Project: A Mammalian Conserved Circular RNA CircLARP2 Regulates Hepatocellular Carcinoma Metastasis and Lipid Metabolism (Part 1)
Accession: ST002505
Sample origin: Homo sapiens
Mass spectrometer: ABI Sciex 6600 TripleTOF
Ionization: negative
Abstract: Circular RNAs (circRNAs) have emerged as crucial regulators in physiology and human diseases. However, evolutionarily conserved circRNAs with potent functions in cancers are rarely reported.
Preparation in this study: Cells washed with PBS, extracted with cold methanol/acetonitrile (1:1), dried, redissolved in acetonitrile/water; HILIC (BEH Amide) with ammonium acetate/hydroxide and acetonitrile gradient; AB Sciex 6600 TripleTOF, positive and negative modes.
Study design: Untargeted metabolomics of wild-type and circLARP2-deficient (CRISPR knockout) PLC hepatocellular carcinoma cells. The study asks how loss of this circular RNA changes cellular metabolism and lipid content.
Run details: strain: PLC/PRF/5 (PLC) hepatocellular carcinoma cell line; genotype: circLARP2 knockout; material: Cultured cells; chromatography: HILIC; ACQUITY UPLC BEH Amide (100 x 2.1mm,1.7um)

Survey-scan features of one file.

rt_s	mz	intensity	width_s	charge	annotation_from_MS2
171	406.037	9.0e3	6	1
172	509.289	1.7e4	5	1
174	687.544	1.3e5	4	1
174	737.534	6.3e4	4	1
174	202.107	1.9e4	17	-
174	685.532	1.6e4	4	1
175	307.111	1.8e4	10	-
175	659.512	1.6e4	3	1
178	157.036	1.1e5	5	1
178	204.066	2.8e4	15	1
178	114.031	1.8e4	5	1
181	896.585	9.7e3	4	1
182	329.189	2.7e4	5	1
183	162.042	5.3e4	14	-	Pterin, C6H5N5O [M-H]-
184	506.323	6.4e4	3	1
185	556.316	3.6e4	4	1
186	307.110	4.9e4	4	1
186	436.282	3.1e4	4	1	C21H43NO6P-
187	480.308	5.0e4	4	1
187	530.298	3.8e4	4	1
187	134.894	2.1e4	41	-
188	528.285	1.0e4	4	1
189	524.277	1.8e4	4	1
190	321.095	4.3e4	4	1
190	386.211	3.3e4	4	1
190	500.277	1.2e4	4	1
191	236.092	9.6e4	5	1	N-lactoyl-phenylalanine, C12H15NO4 [M-H]-
191	436.952	1.1e4	5	1
192	478.291	2.6e4	11	1
192	296.100	1.5e4	6	1
194	909.548	1.6e4	4	1
195	885.547	4.7e5	3	1
195	883.532	2.7e5	3	1
195	139.985	2.4e4	8	1
195	911.561	1.3e4	4	1
195	871.543	1.1e4	5	1
195	452.276	1.0e4	6	1
195	881.521	1.3e4	3	1
196	857.519	9.1e4	3	1
197	859.533	6.2e4	4	1
197	151.026	1.2e4	5	-
197	861.549	1.7e5	3	1
198	386.212	1.6e4	6	-
199	833.516	6.0e4	4	1
199	202.108	1.0e5	4	1	C9H16NO4-
199	835.530	3.3e4	4	1
199	398.266	2.2e4	3	1
199	206.081	9.2e3	4	1	N-acetylphenylalanine, C11H13NO3 [M-H]-
201	275.102	4.6e4	4	1
201	227.013	1.0e4	5	1	C8H7N2O4S-
202	275.105	3.7e4	6	1
207	245.092	2.2e5	3	1	N-Acetyltryptophan, C13H14N2O3 [M-H]-
207	203.083	9.8e3	3	-
208	267.073	4.6e5	11	-
208	411.107	2.0e4	4	1
210	220.065	4.7e4	3	1	C8H14NO4S-
212	268.076	3.4e4	11	-
212	303.049	1.0e4	11	1
213	448.308	1.4e4	5	1
215	457.116	2.4e4	4	1
216	371.093	2.2e5	3	1
216	181.050	1.8e5	3	1
216	370.097	4.0e4	3	-
216	163.040	2.3e4	3	1
216	135.044	1.5e4	3	-
216	405.063	1.1e4	3	1
216	359.077	1.0e4	5	1
217	188.093	1.8e4	4	1	C8H14NO4-
219	190.054	2.4e4	4	1
219	273.127	1.7e4	3	1
219	419.228	1.0e4	4	1
220	564.248	2.7e4	4	-
220	252.086	7.7e5	3	1	N-Lactoyl-tyrosine (N-Lac-Tyr), C12H15NO5 [M-H]-
220	330.148	1.6e5	5	1
220	331.148	1.9e4	5	-
221	208.065	3.0e4	4	1
221	166.017	2.2e4	3	1
221	203.049	1.9e4	3	-	C7H11N2O3S-
221	169.061	1.7e4	3	1
222	222.076	8.5e5	3	1
222	180.066	9.4e4	3	-
222	178.087	2.3e4	3	1
222	241.120	4.5e4	3	1	C11H17N2O4-
222	130.889	9.0e3	3	1
224	185.056	4.4e4	4	1	C7H9N2O4-
224	231.044	4.1e4	5	-	C8H11N2O4S-
224	197.057	1.0e4	5	-
224	134.894	4.3e4	5	-
224	136.891	1.4e4	5	1
224	162.839	9.8e3	11	-
225	160.841	9.8e3	9	-
229	201.037	1.3e4	9	1
229	89.024	1.3e6	6	1
229	197.807	2.3e4	14	1
229	195.810	2.1e4	12	-
230	187.042	6.6e5	9	1
230	186.046	1.4e5	9	-
230	397.075	1.3e4	5	1
231	189.034	7.1e4	4	1
231	155.045	5.6e4	4	1	C6H7N2O3-
231	401.059	1.9e4	4	-	C12H18N4NaO6S2-
231	221.011	1.8e4	5	-
231	397.071	9.7e3	5	-
232	160.061	2.2e4	4	1	C6H10NO4-
233	249.079	2.2e4	10	1
233	111.019	1.5e4	5	-
234	249.077	1.8e4	8	1
234	155.011	1.2e4	6	-
238	233.061	1.3e4	5	1	C8H13N2O4S-
238	621.302	9.0e3	5	1
241	599.320	1.6e5	4	1
241	220.065	4.2e4	4	1	C8H14NO4S-
241	597.303	6.7e4	3	1
241	236.079	1.3e4	10	-	C9H10N5O3-
241	185.056	1.3e4	4	-
241	231.045	1.1e4	5	-	C8H11N2O4S-
242	236.077	1.3e4	5	-
243	526.167	1.1e4	6	1	C26H28N3O7S-
243	277.074	2.2e4	7	1
244	215.032	9.4e3	9	1
245	571.288	1.5e4	3	1
247	61.989	1.6e4	15	-
247	256.059	5.2e5	5	1	C8H15ClNO6-
247	164.071	3.8e5	7	1	C9H10NO2-
248	147.046	5.2e4	7	1
248	318.101	9.4e3	6	1
249	203.082	2.0e5	5	1
249	449.158	8.8e4	3	1
249	408.131	7.4e4	5	1
249	448.161	2.0e4	3	-
249	348.110	1.6e4	5	1
249	424.172	5.0e4	3	-
249	146.046	4.3e4	4	-
250	385.161	2.0e5	3	1
250	310.113	1.4e5	3	1
250	190.072	1.3e5	3	-
251	220.084	1.2e5	4	1
251	367.105	4.4e4	3	1
251	406.116	1.8e4	3	-
251	119.036	1.5e4	6	1
251	331.068	1.0e4	3	-
251	351.175	1.1e5	5	1
251	179.057	4.6e4	5	1
251	292.060	2.6e4	3	1
252	372.131	2.8e4	5	-
252	359.122	1.3e4	3	-
252	671.225	9.9e3	4	1
253	333.123	1.4e5	5	1
253	637.238	2.2e4	4	-
253	283.164	1.9e4	5	1
253	130.087	9.7e5	7	1
253	299.138	4.0e5	4	1
253	566.166	2.0e4	3	1
253	468.187	1.3e4	5	-
253	735.219	9.8e3	3	-
254	495.089	2.1e4	5	1
254	664.141	1.2e4	3	1
255	397.112	8.8e3	5	-
255	593.068	1.9e4	3	1
255	691.047	1.0e4	3	-
256	262.048	1.7e4	9	1
257	717.948	1.5e4	6	1
257	187.002	9.1e3	11	1
259	156.991	1.4e6	5	1
259	352.944	7.6e5	5	1
259	450.922	3.4e5	5	1
259	254.968	2.7e5	5	-
259	548.898	1.3e5	5	1
259	646.877	1.2e5	4	1
259	744.853	6.3e4	5	1
259	256.967	3.5e4	5	1
259	842.831	3.4e4	5	1
259	940.811	1.8e4	5	-
259	942.808	1.4e4	4	-
259	255.974	1.3e4	5	-
259	1038.783	1.0e4	5	1
261	424.020	6.6e4	3	1
261	521.994	3.7e4	10	1
261	619.973	2.1e4	9	1
261	815.927	1.1e4	8	1
262	228.064	2.7e5	3	1
262	326.040	3.0e4	5	-
262	593.067	2.2e4	3	-
263	566.166	3.0e4	3	1
263	495.092	2.6e4	3	1
263	397.112	1.0e4	4	-
263	762.117	1.0e4	3	-
263	299.137	6.3e5	3	1
263	333.121	1.8e4	5	1
264	130.087	1.1e6	6	1
264	637.239	3.9e4	3	1
264	468.186	1.6e4	4	-
264	806.294	1.3e4	3	-
264	621.266	8.7e3	4	-
265	179.054	5.4e4	4	1
265	283.164	4.4e4	5	1
265	258.075	3.2e4	5	1
265	179.057	5.5e4	7	1
265	387.154	3.2e4	3	1
265	315.096	1.8e4	3	-
266	119.035	1.2e4	5	-
266	351.177	1.9e5	4	1
266	220.083	7.7e4	5	1
266	89.024	2.8e4	20	1
267	146.046	7.4e4	5	1	C5H8NO4-
267	310.116	5.4e4	6	-
268	310.113	4.4e4	6	1
268	403.112	2.1e4	4	1
268	475.170	1.9e4	3	1
268	218.103	8.8e5	5	1
268	439.190	3.9e4	3	1
269	88.040	2.2e4	5	-
269	146.081	1.6e4	4	1
270	408.131	2.1e4	7	1
270	449.158	1.6e4	7	1
270	437.211	9.7e3	5	1	C9H17NO5 [2M-H]-
272	381.150	2.4e4	5	1
272	160.061	1.3e5	5	1
272	116.035	1.6e4	5	1
273	256.059	1.0e5	12	1
274	369.133	7.7e4	7	1
275	148.043	8.3e4	9	1
275	335.051	1.5e4	7	1
275	319.076	8.9e3	8	1
279	337.044	9.6e3	6	1	C10H14N2O9P-
279	61.988	1.7e4	11	-
282	128.035	1.3e5	7	1	C5H6NO3-
283	381.150	2.6e4	6	1
283	343.112	2.6e4	3	1
283	179.057	2.3e4	6	-
283	331.094	2.2e4	2	1
283	340.124	1.1e4	4	1	C12H22NO10-
283	217.003	1.1e4	23	-
284	359.085	7.7e4	3	1
284	347.068	7.1e4	3	1
284	160.061	6.3e4	4	1	C6H10NO4-
284	329.111	1.8e4	3	-
284	335.051	1.3e4	4	-
284	288.047	1.2e4	3	-
284	242.065	8.9e3	3	-
284	258.039	4.3e4	3	1
284	246.022	1.5e4	4	-
286	181.071	9.8e4	9	-	C6H14O6 [M-H]-
286	60.018	2.1e4	74	-
289	352.944	5.5e5	9	-
289	548.898	1.0e5	9	-
289	355.945	1.0e4	3	-
289	1038.786	9.3e3	8	1
290	354.943	1.0e5	9	1
290	746.858	2.6e4	7	-
290	942.808	1.1e4	8	-
290	156.991	1.1e6	11	1
290	410.001	6.5e4	7	1
291	450.922	2.6e5	9	1
291	214.049	1.4e5	9	1
291	646.875	9.1e4	9	1
291	218.023	9.0e4	8	1
291	413.978	5.3e4	9	1
291	511.954	4.2e4	7	1
291	507.978	4.0e4	8	1
291	353.948	4.0e4	9	-
291	550.899	3.6e4	9	1
291	842.832	2.8e4	9	1
291	312.027	2.7e4	8	1
291	707.910	1.8e4	7	1
291	549.902	1.6e4	8	-
291	801.911	1.4e4	7	1
291	335.100	1.4e4	7	1
291	454.918	1.0e4	8	1
291	1040.785	8.8e3	8	-
292	254.968	2.2e5	10	1
292	180.067	1.1e5	10	-
292	278.043	6.3e4	8	-
292	316.000	5.5e4	7	1
292	413.975	5.0e4	7	1
292	744.854	5.0e4	9	1
292	609.933	2.5e4	7	-
292	703.936	2.3e4	7	1
292	650.870	1.1e4	8	-
292	805.891	1.0e4	6	1
292	376.022	9.4e3	6	1
292	356.946	8.9e3	11	-
292	116.072	1.3e5	9	1
292	605.957	2.0e4	8	1
292	611.931	1.0e4	6	-
293	271.107	2.3e4	8	1
294	279.046	1.0e4	8	-
296	163.039	9.5e3	9	1
296	124.007	2.0e4	6	-
298	336.970	3.2e4	3	1
298	434.944	1.6e4	3	-
298	263.096	5.9e4	3	1
298	233.087	4.1e4	3	1
298	238.992	3.8e4	5	1
298	179.055	1.5e4	9	-
298	147.068	1.3e4	3	-
298	300.024	9.5e3	5	-
299	320.996	5.5e4	3	1
299	198.075	5.3e4	5	1
299	238.994	3.1e4	5	1
299	418.974	1.9e4	3	-
299	500.973	1.0e4	3	-
300	402.999	4.7e4	5	1
300	362.079	2.2e4	3	1
300	458.041	1.4e4	3	1
300	582.979	1.3e4	4	1
300	540.044	1.3e4	4	1
300	262.070	1.3e4	5	-
300	280.077	1.2e4	5	-
300	376.036	1.0e4	3	-
300	211.001	9.3e3	13	-
300	485.001	3.6e4	5	1
300	622.049	1.5e4	3	1
300	746.991	9.4e3	3	-
301	196.058	2.3e5	5	1
301	442.065	1.3e5	7	1
301	360.063	1.2e5	6	1
301	114.056	7.9e4	5	1
301	567.003	4.2e4	5	-
301	704.049	1.7e4	3	1	C18H21F3N3O23-
301	786.051	1.5e4	3	1
301	366.053	1.4e4	5	1
301	284.054	1.1e4	4	-
301	743.117	1.0e4	5	1
302	442.068	1.6e5	7	1
302	524.070	9.3e4	6	1
302	278.062	5.1e4	5	-
302	649.008	4.2e4	6	1
302	497.109	1.7e4	4	-
302	526.084	1.2e4	6	1
302	661.116	1.0e4	4	-
302	606.076	7.4e4	5	1
302	688.078	7.4e4	5	1
302	731.011	4.2e4	6	1
302	852.082	3.3e4	5	1
302	934.093	2.2e4	5	-
302	448.053	1.0e4	6	-
303	770.080	5.5e4	5	1
303	813.021	1.9e4	7	1
303	1016.089	1.6e4	5	-
303	895.017	1.3e4	7	1
303	977.025	8.8e3	7	1
306	128.035	1.6e5	3	1
306	374.045	1.2e5	4	1
306	478.030	6.2e4	4	-
306	560.031	6.1e4	4	-
306	642.036	5.3e4	3	1
306	396.028	4.8e4	4	1
306	724.037	4.1e4	5	1
306	314.024	3.0e4	3	-
306	806.044	2.7e4	4	-
306	970.049	1.6e4	4	1
307	210.038	2.9e5	3	1
307	456.047	1.5e5	4	1
307	538.048	1.1e5	3	1
307	620.053	1.0e5	3	1
307	702.058	9.7e4	4	1	C20H23F3NO23-
307	292.040	6.6e4	5	1
307	784.060	6.3e4	4	1
307	866.065	4.4e4	3	1
307	948.066	2.8e4	4	-
307	457.046	2.1e4	5	-
307	279.061	2.0e4	5	-	C10H12N2NaO6-
307	1112.070	1.3e4	3	1
307	1194.070	1.1e4	4	1
308	141.017	2.2e6	26	-
308	224.023	6.5e4	21	-
309	552.035	2.7e5	16	1
309	633.034	2.0e6	14	-
309	228.051	1.2e4	5	-
309	385.819	1.1e4	10	-
309	718.047	1.1e4	16	-
310	388.028	2.3e5	14	-
310	306.026	2.0e5	21	1
310	799.047	3.3e4	8	-
310	1166.566	1.5e4	11	-
310	961.550	1.4e4	10	1
311	142.020	7.8e4	25	-
311	1002.048	2.8e4	6	1
311	1084.558	1.8e4	7	-
311	469.028	2.0e6	16	1
311	797.040	7.0e5	14	-
311	879.044	4.4e5	12	1
311	634.038	2.5e5	15	1
311	657.000	2.0e4	3	1
311	1149.017	1.8e4	17	-
311	1167.057	9.6e3	11	-
311	904.010	8.8e3	6	-
312	961.047	3.2e5	11	1
312	1067.010	2.4e4	14	1
312	986.012	1.1e4	16	-
312	345.013	1.1e4	6	-
312	549.297	1.0e4	15	-
313	1125.053	1.2e5	11	1
313	1043.554	1.8e4	10	1
313	305.022	3.3e6	19	-
313	387.025	2.9e6	18	-
313	551.030	2.2e6	14	-
313	715.037	1.6e6	13	1
313	1043.050	1.9e5	12	1
